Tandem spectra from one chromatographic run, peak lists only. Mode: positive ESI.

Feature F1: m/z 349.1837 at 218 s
mz:113.071 int:0.53, mz:114.099 int:0.64, mz:116.079 int:0.72, mz:120.082 int:0.78, mz:153.109 int:0.69
mz:157.112 int:0.97, mz:158.091 int:0.59, mz:173.927 int:0.78, mz:177.083 int:0.73, mz:183.074 int:0.66
mz:197.102 int:0.69, mz:220.874 int:0.73, mz:225.169 int:0.83, mz:228.105 int:0.59, mz:244.132 int:0.75
mz:245.873 int:1.00, mz:249.017 int:0.56, mz:253.164 int:0.84, mz:261.098 int:0.72, mz:264.030 int:0.87
mz:269.877 int:0.87, mz:270.914 int:0.75, mz:272.167 int:0.89, mz:321.893 int:0.59, mz:328.876 int:0.69
mz:329.154 int:0.56, mz:329.891 int:0.91, mz:331.161 int:0.69

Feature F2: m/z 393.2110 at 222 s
mz:102.058 int:0.19, mz:110.073 int:0.20, mz:120.078 int:0.19, mz:129.105 int:0.19, mz:136.083 int:0.18
mz:144.080 int:0.20, mz:147.060 int:0.16, mz:149.023 int:0.22, mz:149.070 int:0.18, mz:154.066 int:0.22
mz:155.083 int:0.21, mz:157.022 int:0.17, mz:159.026 int:0.17, mz:164.931 int:0.27, mz:186.125 int:0.18
mz:198.979 int:0.18, mz:201.122 int:0.20, mz:211.155 int:0.18, mz:234.075 int:0.19, mz:264.124 int:0.17
mz:270.126 int:0.23, mz:275.075 int:0.17, mz:279.140 int:0.22, mz:293.817 int:0.17, mz:296.127 int:0.18
mz:327.204 int:0.17, mz:371.185 int:0.19, mz:393.209 int:1.00

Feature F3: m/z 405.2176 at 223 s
mz:52.018 int:0.87, mz:129.096 int:0.68, mz:132.103 int:0.65, mz:142.085 int:0.63, mz:155.001 int:0.70
mz:155.118 int:0.87, mz:157.125 int:0.65, mz:160.097 int:0.72, mz:169.100 int:0.67, mz:170.093 int:0.87
mz:186.111 int:0.73, mz:187.111 int:0.75, mz:189.121 int:0.65, mz:202.091 int:0.80, mz:210.088 int:0.80
mz:238.133 int:1.00, mz:254.154 int:0.85, mz:267.095 int:0.87, mz:272.125 int:0.82, mz:280.955 int:0.98
mz:290.123 int:0.65, mz:349.133 int:0.67, mz:349.183 int:0.75, mz:361.971 int:0.90, mz:364.212 int:0.65
mz:368.655 int:0.82, mz:380.096 int:0.78, mz:389.835 int:0.65

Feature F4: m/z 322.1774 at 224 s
mz:103.052 int:0.46, mz:112.082 int:0.53, mz:120.080 int:1.00, mz:121.081 int:0.47, mz:124.073 int:0.51
mz:124.991 int:0.42, mz:132.096 int:0.42, mz:150.078 int:0.52, mz:158.903 int:0.44, mz:161.018 int:0.60
mz:166.060 int:0.55, mz:168.100 int:0.57, mz:173.123 int:0.45, mz:183.107 int:0.44, mz:187.068 int:0.46
mz:197.122 int:0.56, mz:202.105 int:0.48, mz:208.933 int:0.48, mz:211.010 int:0.68, mz:212.136 int:0.47
mz:222.929 int:0.56, mz:225.184 int:0.58, mz:237.158 int:0.59, mz:249.105 int:0.54, mz:251.909 int:0.52
mz:259.099 int:0.51, mz:282.194 int:0.47, mz:308.041 int:0.53

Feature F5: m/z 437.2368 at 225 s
mz:110.073 int:0.11, mz:123.113 int:0.13, mz:127.039 int:0.14, mz:129.106 int:0.10, mz:147.113 int:0.12
mz:171.052 int:0.11, mz:187.103 int:0.10, mz:191.992 int:0.12, mz:199.108 int:0.10, mz:200.070 int:0.10
mz:217.075 int:0.11, mz:238.939 int:0.14, mz:244.163 int:0.11, mz:245.119 int:0.11, mz:249.008 int:0.15
mz:253.104 int:0.10, mz:253.126 int:0.13, mz:282.080 int:0.11, mz:305.798 int:0.11, mz:342.850 int:0.13
mz:343.417 int:0.12, mz:344.850 int:0.10, mz:351.211 int:0.11, mz:358.918 int:0.16, mz:371.200 int:0.16
mz:382.887 int:0.12, mz:429.492 int:0.11, mz:437.233 int:1.00

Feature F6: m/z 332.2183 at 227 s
mz:46.967 int:0.62, mz:52.018 int:0.64, mz:130.063 int:0.53, mz:135.079 int:0.59, mz:136.076 int:0.57
mz:147.113 int:0.56, mz:157.072 int:0.48, mz:164.119 int:0.59, mz:169.105 int:0.53, mz:173.078 int:0.56
mz:173.122 int:0.95, mz:176.898 int:0.62, mz:185.100 int:0.53, mz:185.162 int:0.64, mz:191.097 int:0.49
mz:195.035 int:0.52, mz:217.095 int:0.57, mz:224.027 int:0.52, mz:230.910 int:0.51, mz:231.109 int:0.53
mz:235.927 int:0.56, mz:236.872 int:0.49, mz:237.127 int:0.53, mz:246.095 int:0.72, mz:266.117 int:1.00
mz:274.105 int:0.48, mz:322.908 int:0.54, mz:324.168 int:0.47

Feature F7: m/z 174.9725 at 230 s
mz:106.963 int:0.61, mz:106.992 int:0.83, mz:109.004 int:0.91, mz:116.934 int:0.59, mz:120.954 int:0.43
mz:134.939 int:0.70, mz:138.951 int:1.00, mz:140.958 int:0.68, mz:141.052 int:0.64, mz:142.073 int:0.54
mz:142.978 int:0.17, mz:150.947 int:0.54, mz:156.963 int:0.71

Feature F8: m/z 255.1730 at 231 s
mz:97.989 int:0.45, mz:109.100 int:0.44, mz:113.985 int:0.36, mz:115.058 int:0.43, mz:117.065 int:0.42
mz:119.049 int:0.93, mz:119.964 int:0.35, mz:120.058 int:0.50, mz:121.098 int:0.40, mz:123.115 int:0.45
mz:133.086 int:0.42, mz:143.085 int:0.44, mz:144.977 int:0.56, mz:146.917 int:0.57, mz:154.083 int:0.46
mz:156.970 int:0.46, mz:158.926 int:0.37, mz:159.079 int:0.34, mz:168.932 int:0.59, mz:176.893 int:0.42
mz:184.775 int:0.45, mz:198.932 int:0.79, mz:201.918 int:0.39, mz:215.930 int:0.43, mz:216.938 int:1.00
mz:218.894 int:0.45, mz:234.951 int:0.79, mz:235.952 int:0.39

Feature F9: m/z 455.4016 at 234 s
mz:130.086 int:0.20, mz:168.082 int:0.21, mz:184.096 int:0.19, mz:188.153 int:0.23, mz:203.063 int:0.20
mz:204.159 int:0.28, mz:209.091 int:0.18, mz:211.085 int:0.17, mz:228.118 int:0.17, mz:245.035 int:0.26
mz:245.147 int:0.17, mz:253.041 int:0.17, mz:281.132 int:0.22, mz:282.897 int:0.22, mz:284.979 int:0.17
mz:285.696 int:0.20, mz:298.134 int:0.16, mz:311.119 int:0.21, mz:336.150 int:0.26, mz:341.146 int:0.17
mz:344.215 int:0.19, mz:355.386 int:0.19, mz:361.842 int:0.21, mz:397.814 int:0.23, mz:417.093 int:0.21
mz:417.345 int:0.19, mz:453.338 int:0.21, mz:455.398 int:1.00

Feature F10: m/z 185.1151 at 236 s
mz:98.961 int:0.53, mz:98.985 int:0.40, mz:101.949 int:0.56, mz:106.963 int:0.45, mz:115.969 int:0.43
mz:116.973 int:1.00, mz:120.950 int:0.41, mz:121.954 int:0.43, mz:122.941 int:0.33, mz:124.974 int:0.66
mz:130.948 int:0.37, mz:133.015 int:0.57, mz:133.978 int:0.51, mz:134.941 int:0.23, mz:134.978 int:0.44
mz:137.055 int:0.38, mz:140.948 int:0.33, mz:164.109 int:0.05, mz:168.079 int:0.43, mz:169.890 int:0.34

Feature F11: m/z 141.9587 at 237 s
mz:73.693 int:1.00, mz:120.099 int:0.60

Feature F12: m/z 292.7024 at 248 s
mz:101.059 int:0.16, mz:120.079 int:0.19, mz:151.076 int:0.17, mz:157.137 int:0.19, mz:158.121 int:0.34
mz:158.908 int:0.19, mz:159.101 int:0.18, mz:173.122 int:0.19, mz:178.110 int:0.20, mz:179.102 int:0.17
mz:182.195 int:0.17, mz:190.066 int:0.19, mz:217.180 int:0.17, mz:226.135 int:0.19, mz:230.097 int:0.16
mz:246.726 int:0.19, mz:259.201 int:0.18, mz:260.940 int:0.19, mz:263.190 int:0.38, mz:265.708 int:0.18
mz:273.237 int:0.20, mz:275.163 int:0.16, mz:278.704 int:0.19, mz:282.730 int:0.21, mz:283.694 int:1.00
mz:284.197 int:0.17, mz:286.716 int:0.20, mz:292.698 int:0.76

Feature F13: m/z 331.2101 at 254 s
mz:50.951 int:0.21, mz:109.096 int:0.16, mz:117.072 int:0.14, mz:118.043 int:0.13, mz:130.059 int:0.19
mz:133.098 int:0.14, mz:136.078 int:0.17, mz:136.925 int:0.20, mz:138.966 int:0.19, mz:153.055 int:0.14
mz:166.086 int:0.19, mz:175.923 int:0.24, mz:181.101 int:0.28, mz:185.097 int:0.15, mz:206.775 int:0.15
mz:220.100 int:0.13, mz:245.098 int:0.23, mz:278.177 int:0.13, mz:279.101 int:0.13, mz:281.119 int:0.34
mz:282.215 int:0.14, mz:291.896 int:0.16, mz:296.854 int:0.14, mz:303.198 int:0.14, mz:308.877 int:0.15
mz:308.912 int:0.15, mz:313.230 int:0.19, mz:331.208 int:1.00

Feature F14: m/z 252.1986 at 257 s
mz:115.965 int:0.21, mz:117.070 int:0.28, mz:126.128 int:0.25, mz:130.011 int:0.20, mz:136.041 int:0.23
mz:137.132 int:0.27, mz:140.143 int:0.31, mz:143.085 int:0.48, mz:147.971 int:0.24, mz:158.104 int:0.24
mz:164.921 int:0.25, mz:171.117 int:0.25, mz:172.981 int:0.26, mz:183.918 int:0.20, mz:184.970 int:0.27
mz:198.922 int:0.22, mz:206.174 int:0.25, mz:216.927 int:0.43, mz:217.920 int:0.29, mz:218.944 int:0.41
mz:220.189 int:1.00, mz:221.184 int:0.31, mz:226.084 int:0.23, mz:228.109 int:0.23, mz:228.978 int:0.32
mz:230.928 int:0.22, mz:234.951 int:0.68, mz:239.980 int:0.25

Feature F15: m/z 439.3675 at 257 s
mz:98.105 int:0.15, mz:119.085 int:0.12, mz:120.077 int:0.15, mz:133.081 int:0.11, mz:142.073 int:0.18
mz:156.083 int:0.12, mz:159.102 int:0.17, mz:168.172 int:0.12, mz:203.097 int:0.12, mz:211.076 int:0.14
mz:249.137 int:0.13, mz:252.190 int:0.12, mz:266.159 int:0.13, mz:269.723 int:0.16, mz:302.089 int:0.12
mz:306.830 int:0.14, mz:309.135 int:0.12, mz:309.828 int:0.11, mz:311.221 int:0.11, mz:314.866 int:0.14
mz:337.874 int:0.19, mz:348.842 int:0.15, mz:370.882 int:0.14, mz:387.434 int:0.15, mz:425.308 int:0.12
mz:437.206 int:0.13, mz:437.367 int:0.15, mz:439.370 int:1.00

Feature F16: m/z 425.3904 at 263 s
mz:99.991 int:0.07, mz:104.066 int:0.05, mz:120.081 int:0.07, mz:145.106 int:0.06, mz:146.975 int:0.05
mz:187.161 int:0.05, mz:222.003 int:0.06, mz:225.038 int:0.05, mz:231.118 int:0.06, mz:250.918 int:0.05
mz:258.161 int:0.06, mz:260.086 int:0.06, mz:263.164 int:0.05, mz:269.727 int:0.06, mz:279.176 int:0.06
mz:292.988 int:0.05, mz:302.272 int:0.06, mz:308.215 int:0.07, mz:310.905 int:0.05, mz:336.865 int:0.06
mz:343.119 int:0.05, mz:352.020 int:0.05, mz:358.100 int:0.05, mz:368.888 int:0.05, mz:399.248 int:0.05
mz:408.343 int:0.06, mz:423.374 int:0.11, mz:425.390 int:1.00

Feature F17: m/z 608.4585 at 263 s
mz:138.059 int:0.73, mz:199.069 int:0.59, mz:205.064 int:0.57, mz:215.097 int:0.60, mz:222.887 int:0.56
mz:233.165 int:0.78, mz:243.135 int:0.71, mz:245.131 int:0.59, mz:257.103 int:0.56, mz:274.128 int:0.84
mz:294.219 int:0.65, mz:296.240 int:1.00, mz:304.717 int:0.65, mz:357.893 int:0.60, mz:365.147 int:0.57
mz:379.165 int:0.62, mz:381.444 int:0.60, mz:392.212 int:0.79, mz:408.218 int:0.70, mz:439.178 int:0.70
mz:443.199 int:0.62, mz:468.770 int:0.60, mz:495.762 int:0.59, mz:508.832 int:0.67, mz:514.039 int:0.90
mz:534.220 int:0.65, mz:594.639 int:0.78, mz:597.774 int:0.59

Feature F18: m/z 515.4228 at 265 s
mz:79.936 int:0.08, mz:143.118 int:0.14, mz:184.148 int:0.08, mz:213.160 int:0.08, mz:233.114 int:0.08
mz:303.287 int:0.14, mz:314.855 int:0.10, mz:318.858 int:0.07, mz:319.879 int:0.11, mz:329.071 int:0.08
mz:350.979 int:0.10, mz:352.831 int:0.08, mz:375.188 int:0.06, mz:378.092 int:0.07, mz:378.162 int:0.08
mz:385.900 int:0.06, mz:389.827 int:0.10, mz:397.476 int:0.06, mz:409.200 int:0.10, mz:468.335 int:0.07
mz:474.380 int:0.07, mz:475.577 int:0.08, mz:483.393 int:1.00, mz:484.395 int:0.26, mz:485.410 int:0.15
mz:499.336 int:0.07, mz:504.267 int:0.09, mz:515.420 int:0.57

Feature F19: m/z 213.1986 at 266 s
mz:106.063 int:0.12, mz:110.092 int:0.10, mz:113.062 int:0.11, mz:124.975 int:0.12, mz:132.082 int:0.10
mz:133.102 int:0.10, mz:135.107 int:0.13, mz:136.110 int:0.18, mz:141.101 int:0.12, mz:143.086 int:0.14
mz:150.126 int:0.10, mz:154.058 int:0.11, mz:155.083 int:0.19, mz:159.106 int:0.10, mz:161.136 int:0.10
mz:164.146 int:0.23, mz:164.931 int:0.11, mz:165.153 int:0.10, mz:166.155 int:0.21, mz:172.152 int:0.10
mz:173.146 int:0.11, mz:179.163 int:0.12, mz:185.162 int:0.18, mz:188.153 int:0.10, mz:192.174 int:0.22
mz:197.127 int:0.11, mz:199.153 int:0.10, mz:213.197 int:1.00

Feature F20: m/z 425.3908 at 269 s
mz:120.082 int:0.02, mz:134.945 int:0.02, mz:139.129 int:0.02, mz:142.020 int:0.02, mz:153.885 int:0.02
mz:172.955 int:0.02, mz:178.838 int:0.02, mz:183.149 int:0.02, mz:218.108 int:0.02, mz:241.174 int:0.02
mz:243.864 int:0.03, mz:259.925 int:0.02, mz:270.092 int:0.02, mz:274.058 int:0.02, mz:284.986 int:0.03
mz:286.069 int:0.02, mz:294.225 int:0.02, mz:303.835 int:0.02, mz:311.884 int:0.03, mz:316.860 int:0.02
mz:329.924 int:0.02, mz:346.878 int:0.02, mz:370.912 int:0.02, mz:371.752 int:0.02, mz:395.146 int:0.02
mz:397.355 int:0.03, mz:423.370 int:0.04, mz:425.387 int:1.00

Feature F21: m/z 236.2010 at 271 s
mz:101.061 int:0.40, mz:145.085 int:0.33, mz:148.114 int:0.40, mz:158.901 int:0.33, mz:158.931 int:0.42
mz:161.104 int:0.41, mz:163.024 int:0.29, mz:165.041 int:0.38, mz:167.917 int:0.36, mz:169.103 int:0.33
mz:169.209 int:0.33, mz:172.120 int:0.39, mz:172.945 int:0.41, mz:174.940 int:0.35, mz:175.108 int:0.33
mz:177.972 int:0.36, mz:183.099 int:0.34, mz:185.149 int:0.44, mz:185.970 int:0.39, mz:188.153 int:0.33
mz:189.047 int:0.36, mz:199.159 int:0.45, mz:213.196 int:0.38, mz:216.939 int:0.31, mz:217.183 int:0.35
mz:218.179 int:0.33, mz:226.953 int:0.39, mz:227.198 int:1.00

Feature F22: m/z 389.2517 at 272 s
mz:109.104 int:0.06, mz:112.049 int:0.06, mz:117.067 int:0.06, mz:130.043 int:0.05, mz:167.149 int:0.07
mz:210.048 int:0.07, mz:211.079 int:0.08, mz:213.166 int:0.06, mz:213.204 int:0.08, mz:213.978 int:0.10
mz:227.199 int:0.06, mz:231.188 int:0.06, mz:238.884 int:0.05, mz:240.940 int:0.06, mz:260.051 int:0.08
mz:260.074 int:0.05, mz:266.712 int:0.05, mz:267.001 int:0.06, mz:292.873 int:0.06, mz:300.111 int:0.06
mz:314.700 int:0.08, mz:318.233 int:0.07, mz:331.204 int:0.07, mz:335.253 int:0.05, mz:366.869 int:0.05
mz:369.213 int:0.05, mz:372.260 int:0.06, mz:389.251 int:1.00

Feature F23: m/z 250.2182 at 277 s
mz:106.071 int:0.18, mz:122.090 int:0.23, mz:123.080 int:0.17, mz:130.061 int:0.16, mz:135.084 int:0.16
mz:137.062 int:0.16, mz:140.144 int:0.16, mz:144.103 int:0.17, mz:147.120 int:0.18, mz:150.107 int:0.17
mz:165.125 int:0.20, mz:172.129 int:0.20, mz:175.121 int:0.16, mz:175.187 int:0.19, mz:178.073 int:0.16
mz:181.087 int:0.16, mz:186.124 int:0.17, mz:193.235 int:0.17, mz:204.065 int:0.16, mz:204.179 int:0.17
mz:212.147 int:0.15, mz:220.209 int:0.19, mz:232.084 int:0.17, mz:233.196 int:0.20, mz:234.202 int:1.00
mz:234.941 int:0.45, mz:235.206 int:0.20, mz:248.160 int:0.17

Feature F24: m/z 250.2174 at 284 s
mz:49.936 int:0.09, mz:68.952 int:0.09, mz:91.055 int:0.09, mz:98.101 int:0.09, mz:109.106 int:0.10
mz:120.079 int:0.10, mz:129.017 int:0.09, mz:133.106 int:0.09, mz:144.076 int:0.10, mz:171.128 int:0.11
mz:179.060 int:0.09, mz:187.150 int:0.09, mz:192.097 int:0.10, mz:192.154 int:0.11, mz:196.929 int:0.12
mz:198.133 int:0.10, mz:206.177 int:0.11, mz:209.149 int:0.12, mz:210.146 int:0.09, mz:213.181 int:0.20
mz:216.170 int:0.09, mz:216.949 int:0.11, mz:220.200 int:0.11, mz:226.159 int:0.09, mz:234.201 int:1.00
mz:234.961 int:0.10, mz:235.209 int:0.15, mz:240.229 int:0.11

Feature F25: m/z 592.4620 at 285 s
mz:102.066 int:0.11, mz:177.110 int:0.10, mz:181.082 int:0.10, mz:244.126 int:0.09, mz:254.204 int:0.08
mz:279.126 int:0.09, mz:298.237 int:0.10, mz:306.854 int:0.08, mz:343.030 int:0.09, mz:406.363 int:0.10
mz:424.368 int:0.14, mz:449.368 int:0.09, mz:455.175 int:0.08, mz:460.797 int:0.08, mz:463.120 int:0.08
mz:470.327 int:0.10, mz:473.674 int:0.08, mz:483.221 int:0.10, mz:490.348 int:0.08, mz:497.803 int:0.11
mz:505.273 int:0.11, mz:506.244 int:0.08, mz:517.887 int:0.09, mz:549.386 int:0.11, mz:556.342 int:0.12
mz:562.436 int:0.10, mz:576.444 int:0.08, mz:592.454 int:1.00

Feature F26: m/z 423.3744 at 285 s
mz:73.103 int:0.23, mz:110.069 int:0.20, mz:119.081 int:0.22, mz:143.085 int:0.23, mz:157.020 int:0.27
mz:157.100 int:0.22, mz:164.920 int:0.28, mz:206.189 int:0.24, mz:214.190 int:0.21, mz:218.188 int:0.27
mz:235.970 int:0.31, mz:250.918 int:0.23, mz:269.041 int:0.24, mz:273.025 int:0.23, mz:293.943 int:0.19
mz:294.216 int:0.23, mz:296.196 int:0.20, mz:296.731 int:0.28, mz:321.215 int:0.25, mz:326.157 int:0.21
mz:332.191 int:0.21, mz:369.802 int:0.24, mz:374.725 int:0.26, mz:375.253 int:0.20, mz:384.872 int:0.22
mz:421.225 int:0.38, mz:421.364 int:0.26, mz:423.369 int:1.00

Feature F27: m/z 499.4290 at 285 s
mz:145.094 int:0.09, mz:227.067 int:0.11, mz:241.088 int:0.10, mz:255.062 int:0.10, mz:261.024 int:0.10
mz:282.167 int:0.09, mz:283.935 int:0.09, mz:288.221 int:0.11, mz:293.087 int:0.09, mz:295.138 int:0.09
mz:296.723 int:0.10, mz:297.232 int:0.11, mz:305.259 int:0.10, mz:320.844 int:0.09, mz:321.023 int:0.10
mz:349.746 int:0.09, mz:387.669 int:0.11, mz:392.883 int:0.09, mz:397.310 int:0.11, mz:400.845 int:0.09
mz:434.091 int:0.10, mz:453.673 int:0.11, mz:467.399 int:1.00, mz:468.402 int:0.32, mz:469.398 int:0.16
mz:471.190 int:0.11, mz:497.283 int:0.10, mz:499.429 int:0.41

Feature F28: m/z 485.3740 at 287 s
mz:116.083 int:0.12, mz:133.093 int:0.13, mz:145.046 int:0.12, mz:157.079 int:0.12, mz:175.145 int:0.12
mz:246.836 int:0.16, mz:263.180 int:0.12, mz:266.165 int:0.12, mz:268.163 int:0.11, mz:295.200 int:0.14
mz:297.248 int:0.13, mz:320.089 int:0.11, mz:332.169 int:0.13, mz:337.253 int:0.12, mz:350.870 int:0.20
mz:353.033 int:0.18, mz:363.426 int:0.13, mz:368.040 int:0.11, mz:392.461 int:0.16, mz:395.249 int:0.12
mz:408.966 int:0.12, mz:413.269 int:0.19, mz:449.321 int:0.12, mz:452.272 int:0.12, mz:469.374 int:0.12
mz:470.288 int:0.22, mz:474.302 int:0.16, mz:485.374 int:1.00

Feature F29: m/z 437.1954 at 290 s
mz:115.959 int:0.13, mz:131.089 int:0.12, mz:152.079 int:0.14, mz:187.993 int:0.12, mz:240.791 int:0.15
mz:270.178 int:0.12, mz:274.177 int:0.11, mz:278.881 int:0.11, mz:292.222 int:0.13, mz:296.754 int:0.14
mz:297.233 int:0.18, mz:308.859 int:0.14, mz:324.728 int:0.15, mz:354.385 int:0.16, mz:360.866 int:0.12
mz:362.263 int:0.12, mz:364.375 int:0.15, mz:372.217 int:0.12, mz:378.216 int:0.15, mz:378.857 int:0.18
mz:380.209 int:0.15, mz:383.140 int:0.14, mz:391.180 int:0.12, mz:399.690 int:0.12, mz:435.194 int:0.17
mz:435.260 int:0.13, mz:435.365 int:0.26, mz:437.192 int:1.00

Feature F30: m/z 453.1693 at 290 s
mz:114.053 int:0.81, mz:129.050 int:0.68, mz:173.089 int:0.69, mz:188.099 int:0.71, mz:199.100 int:0.75
mz:231.161 int:0.76, mz:235.008 int:0.69, mz:241.131 int:0.81, mz:251.170 int:0.68, mz:287.728 int:0.75
mz:296.682 int:0.81, mz:296.727 int:1.00, mz:298.234 int:0.71, mz:313.264 int:0.68, mz:335.180 int:0.92
mz:339.186 int:0.71, mz:345.871 int:0.97, mz:349.828 int:0.95, mz:350.171 int:0.90, mz:351.890 int:0.69
mz:354.321 int:0.78, mz:366.868 int:1.00, mz:380.255 int:0.86, mz:397.314 int:0.98, mz:405.112 int:0.68
mz:405.244 int:0.69, mz:451.234 int:0.75, mz:451.327 int:0.73

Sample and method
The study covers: Acropora, Porites
Mass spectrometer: maXis
Sample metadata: transect sample: D; method: maXis qTOF positive mode; extract: 70% methanol; setting: Millennium island; material: coral or algae tissue disc
Study: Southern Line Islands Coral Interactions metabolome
